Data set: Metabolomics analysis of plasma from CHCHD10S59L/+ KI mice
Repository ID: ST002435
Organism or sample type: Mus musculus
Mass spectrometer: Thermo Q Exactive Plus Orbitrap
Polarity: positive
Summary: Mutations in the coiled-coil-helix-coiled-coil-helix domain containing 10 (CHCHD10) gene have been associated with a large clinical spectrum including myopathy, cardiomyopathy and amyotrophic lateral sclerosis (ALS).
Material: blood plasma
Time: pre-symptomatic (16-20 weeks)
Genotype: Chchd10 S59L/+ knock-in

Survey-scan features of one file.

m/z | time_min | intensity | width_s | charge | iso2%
391.242 | 2.37 | 4.1e5 | 6 | - | -
328.234 | 2.37 | 3.3e5 | 4 | - | -
118.033 | 2.37 | 3.7e5 | 6 | - | -
402.186 | 2.38 | 1.2e6 | 4 | 1 | -
152.057 | 2.38 | 5.6e5 | 6 | - | -
267.132 | 2.38 | 1.6e6 | 3 | 1 | -
236.138 | 2.38 | 1.0e6 | 5 | - | -
280.095 | 2.38 | 7.2e5 | 3 | 1 | -
252.121 | 2.38 | 4.8e5 | 3 | - | -
283.106 | 2.38 | 4.4e5 | 3 | - | -
228.124 | 2.39 | 3.5e5 | 5 | - | -
210.038 | 2.39 | 3.4e5 | 3 | - | -
246.153 | 2.40 | 3.6e5 | 3 | - | -
509.285 | 2.40 | 8.0e5 | 8 | - | -
468.227 | 2.40 | 5.9e5 | 2 | 1 | 39
288.077 | 2.40 | 4.1e5 | 5 | - | -
294.100 | 2.40 | 2.9e5 | 6 | - | -
416.202 | 2.40 | 1.1e6 | 3 | 1 | -
467.238 | 2.40 | 5.3e5 | 12 | - | -
128.062 | 2.40 | 4.2e5 | 1 | - | -
282.090 | 2.40 | 3.8e5 | 3 | - | -
271.050 | 2.40 | 3.2e5 | 5 | - | -
233.064 | 2.40 | 3.2e5 | 5 | - | -
264.109 | 2.41 | 6.5e5 | 6 | - | -
223.989 | 2.41 | 4.5e5 | 13 | - | -
314.197 | 2.41 | 4.0e5 | 6 | - | -
305.158 | 2.41 | 2.8e5 | 2 | - | -
337.175 | 2.41 | 2.7e5 | 4 | - | -
390.222 | 2.41 | 1.9e6 | 10 | 1 | -
271.202 | 2.41 | 4.5e5 | 17 | - | -
252.132 | 2.41 | 3.5e5 | 4 | - | -
166.073 | 2.42 | 1.0e6 | 5 | - | -
413.227 | 2.42 | 9.3e5 | 14 | - | -
510.288 | 2.42 | 2.8e5 | 5 | - | -
135.081 | 2.42 | 2.8e5 | 8 | - | -
391.206 | 2.42 | 1.4e6 | 13 | - | -
368.426 | 2.42 | 4.2e5 | 4 | - | -
453.228 | 2.42 | 3.0e5 | 5 | - | -
151.116 | 2.43 | 8.9e5 | 5 | - | -
138.092 | 2.43 | 4.6e5 | 3 | - | -
89.039 | 2.43 | 3.9e5 | 3 | - | -
433.233 | 2.43 | 3.9e5 | 12 | - | -
432.241 | 2.43 | 2.0e6 | 14 | - | -
257.114 | 2.43 | 7.7e5 | 5 | - | -
389.227 | 2.43 | 7.0e5 | 5 | - | -
219.027 | 2.43 | 6.7e5 | 6 | - | -
167.044 | 2.43 | 3.1e5 | 9 | - | -
208.071 | 2.44 | 1.8e6 | 8 | - | -
315.192 | 2.44 | 8.4e5 | 5 | - | -
138.995 | 2.44 | 7.8e5 | 4 | - | -
141.010 | 2.44 | 6.9e5 | 3 | - | -
226.046 | 2.44 | 5.3e5 | 3 | - | -
217.061 | 2.44 | 5.1e5 | 3 | - | -
263.074 | 2.44 | 3.9e5 | 4 | - | -
230.150 | 2.44 | 3.0e5 | 5 | - | -
377.227 | 2.44 | 2.1e6 | 6 | - | -
165.011 | 2.44 | 1.9e6 | 8 | - | -
191.044 | 2.44 | 9.7e5 | 8 | - | -
393.231 | 2.44 | 5.8e5 | 15 | - | -
235.072 | 2.44 | 5.4e5 | 3 | - | -
138.011 | 2.44 | 3.7e5 | 7 | - | -
401.227 | 2.44 | 3.7e5 | 5 | - | -
211.061 | 2.44 | 3.7e5 | 7 | - | -
459.269 | 2.44 | 3.1e5 | 5 | - | -
106.087 | 2.44 | 1.7e6 | 2 | - | -
244.080 | 2.44 | 9.2e5 | 9 | - | -
85.029 | 2.44 | 5.8e5 | 2 | - | -
383.117 | 2.44 | 3.5e5 | 7 | - | -
165.047 | 2.45 | 1.0e6 | 8 | - | -
165.028 | 2.45 | 9.1e5 | 9 | - | -
177.047 | 2.45 | 3.6e5 | 8 | - | -
120.081 | 2.45 | 3.1e5 | 10 | - | -
298.116 | 2.45 | 8.1e5 | 5 | - | -
128.062 | 2.45 | 5.6e5 | 6 | - | -
116.062 | 2.45 | 4.3e5 | 3 | - | -
151.031 | 2.46 | 9.0e5 | 7 | - | -
378.230 | 2.46 | 5.2e5 | 5 | - | -
129.070 | 2.46 | 4.5e5 | 9 | - | -
154.078 | 2.46 | 3.7e5 | 7 | - | -
258.280 | 2.46 | 2.8e5 | 10 | - | -
132.102 | 2.46 | 2.3e6 | 94 | - | -
228.088 | 2.46 | 1.0e6 | 8 | - | -
392.210 | 2.46 | 5.5e5 | 3 | - | -
153.070 | 2.46 | 4.7e5 | 8 | - | -
153.028 | 2.46 | 4.0e5 | 4 | - | -
459.233 | 2.47 | 6.4e5 | 9 | - | -
359.190 | 2.47 | 5.6e5 | 4 | - | -
233.983 | 2.47 | 4.8e5 | 9 | - | -
415.206 | 2.47 | 3.5e5 | 5 | - | -
99.000 | 2.47 | 2.9e5 | 3 | - | -
114.067 | 2.47 | 4.4e5 | 31 | - | -
391.103 | 2.47 | 3.6e5 | 5 | - | -
205.057 | 2.47 | 3.0e5 | 6 | - | -
248.084 | 2.47 | 2.8e5 | 9 | - | -
115.054 | 2.48 | 8.8e5 | 9 | - | -
168.039 | 2.48 | 8.1e5 | 8 | - | -
141.010 | 2.48 | 7.2e5 | 5 | - | -
483.233 | 2.48 | 4.0e5 | 29 | - | -
140.992 | 2.48 | 2.7e5 | 8 | - | -
167.008 | 2.48 | 6.7e5 | 7 | - | -
275.994 | 2.48 | 4.8e5 | 6 | - | -
164.035 | 2.48 | 4.0e5 | 7 | - | -
142.050 | 2.48 | 3.1e5 | 16 | - | -
136.022 | 2.48 | 3.1e5 | 11 | - | -
145.050 | 2.49 | 7.7e5 | 6 | - | -
207.089 | 2.49 | 5.4e5 | 3 | - | -
410.052 | 2.49 | 4.2e5 | 7 | - | -
143.008 | 2.49 | 3.5e5 | 8 | - | -
198.098 | 2.49 | 2.0e6 | 6 | - | -
180.087 | 2.49 | 1.9e6 | 8 | - | -
223.995 | 2.50 | 7.1e5 | 6 | - | -
449.150 | 2.50 | 4.3e5 | 7 | - | -
294.004 | 2.50 | 5.7e5 | 7 | - | -
365.107 | 2.50 | 4.0e5 | 5 | - | -
123.092 | 2.50 | 3.0e5 | 8 | - | -
325.249 | 2.51 | 1.3e6 | 1 | - | -
138.995 | 2.51 | 7.5e5 | 5 | - | -
311.234 | 2.51 | 5.7e5 | 2 | - | -
126.022 | 2.51 | 4.3e5 | 4 | - | -
143.086 | 2.51 | 3.4e5 | 9 | - | -
414.230 | 2.51 | 2.8e5 | 9 | - | -
516.363 | 2.51 | 1.2e6 | 14 | - | -
472.272 | 2.51 | 8.7e5 | 9 | - | -
85.029 | 2.51 | 8.3e5 | 6 | - | -
528.345 | 2.51 | 6.3e5 | 3 | - | -
97.029 | 2.51 | 4.6e5 | 5 | - | -
224.148 | 2.51 | 2.8e5 | 5 | - | -
106.087 | 2.52 | 2.0e6 | 5 | - | -
466.177 | 2.52 | 5.7e5 | 4 | - | -
473.249 | 2.52 | 5.4e5 | 10 | - | -
168.033 | 2.52 | 2.8e5 | 3 | - | -
144.983 | 2.52 | 3.6e5 | 12 | - | -
270.182 | 2.52 | 3.2e5 | 3 | - | -
163.060 | 2.52 | 2.9e5 | 7 | - | -
162.076 | 2.52 | 2.1e6 | 11 | - | -
151.116 | 2.52 | 7.6e5 | 2 | - | -
517.367 | 2.52 | 5.1e5 | 13 | - | -
127.039 | 2.52 | 3.1e5 | 7 | - | -
379.214 | 2.52 | 2.9e5 | 2 | - | -
230.248 | 2.53 | 7.9e5 | 10 | - | -
138.043 | 2.53 | 4.5e5 | 5 | - | -
224.175 | 2.53 | 4.1e5 | 4 | - | -
274.188 | 2.53 | 2.9e5 | 2 | - | -
272.150 | 2.53 | 2.9e5 | 5 | - | -
271.166 | 2.54 | 9.8e5 | 6 | - | -
259.185 | 2.54 | 9.0e5 | 7 | - | -
291.244 | 2.54 | 7.9e5 | 10 | - | -
512.253 | 2.54 | 7.1e5 | 4 | 1 | 26
470.257 | 2.54 | 5.9e5 | 11 | - | -
221.166 | 2.54 | 5.8e5 | 6 | - | -
423.432 | 2.54 | 4.6e5 | 9 | 1 | -
421.239 | 2.54 | 4.1e5 | 5 | - | -
363.211 | 2.54 | 1.8e6 | 12 | 1 | -
419.238 | 2.54 | 6.9e5 | 15 | - | -
223.145 | 2.55 | 1.9e6 | 7 | - | -
143.118 | 2.55 | 1.2e6 | 5 | - | -
485.248 | 2.55 | 8.1e5 | 29 | - | -
126.092 | 2.55 | 4.7e5 | 5 | - | -
197.165 | 2.55 | 4.6e5 | 6 | - | -
445.254 | 2.55 | 4.6e5 | 19 | - | -
153.091 | 2.55 | 3.0e5 | 8 | - | -
420.235 | 2.56 | 1.8e6 | 5 | - | -
83.061 | 2.56 | 1.2e6 | 5 | - | -
186.124 | 2.56 | 1.1e6 | 5 | - | -
311.159 | 2.56 | 5.3e5 | 6 | - | -
180.139 | 2.56 | 3.6e5 | 6 | - | -
330.199 | 2.56 | 3.3e5 | 11 | - | -
187.145 | 2.56 | 2.0e6 | 6 | 1 | -
106.087 | 2.56 | 1.9e6 | 36 | - | -
469.253 | 2.56 | 1.6e6 | 12 | - | -
373.196 | 2.56 | 1.3e6 | 12 | 1 | -
238.094 | 2.56 | 1.0e6 | 3 | - | -
235.093 | 2.56 | 5.2e5 | 4 | - | -
169.097 | 2.56 | 4.3e5 | 6 | - | -
278.176 | 2.56 | 3.9e5 | 6 | - | -
217.082 | 2.56 | 3.5e5 | 4 | - | -
152.107 | 2.56 | 3.5e5 | 5 | - | -
471.233 | 2.56 | 3.2e5 | 15 | - | -
212.140 | 2.56 | 1.5e6 | 6 | - | -
124.087 | 2.56 | 4.6e5 | 60 | - | -
213.124 | 2.57 | 1.2e6 | 5 | 1 | -
300.291 | 2.57 | 3.6e5 | 4 | - | -
242.187 | 2.57 | 6.3e5 | 6 | 1 | -
257.075 | 2.57 | 5.0e5 | 3 | - | -
151.116 | 2.58 | 8.6e5 | 40 | - | -
181.053 | 2.58 | 3.4e5 | 5 | - | -
432.197 | 2.58 | 2.7e5 | 3 | - | -
199.181 | 2.58 | 1.1e6 | 7 | 1 | -
182.154 | 2.58 | 3.0e5 | 6 | - | -
428.220 | 2.59 | 1.3e6 | 5 | - | -
426.186 | 2.59 | 3.8e5 | 11 | 1 | -
392.201 | 2.61 | 8.8e5 | 11 | - | -
279.084 | 2.62 | 1.2e6 | 6 | 1 | 11
215.085 | 2.62 | 5.5e5 | 10 | - | -
312.131 | 2.62 | 3.1e5 | 5 | - | -
427.206 | 2.62 | 2.8e5 | 10 | - | -
487.264 | 2.63 | 7.0e5 | 18 | 1 | -
274.166 | 2.64 | 5.9e5 | 7 | - | -
140.082 | 2.64 | 5.6e5 | 4 | - | -
395.255 | 2.65 | 8.0e5 | 8 | - | -
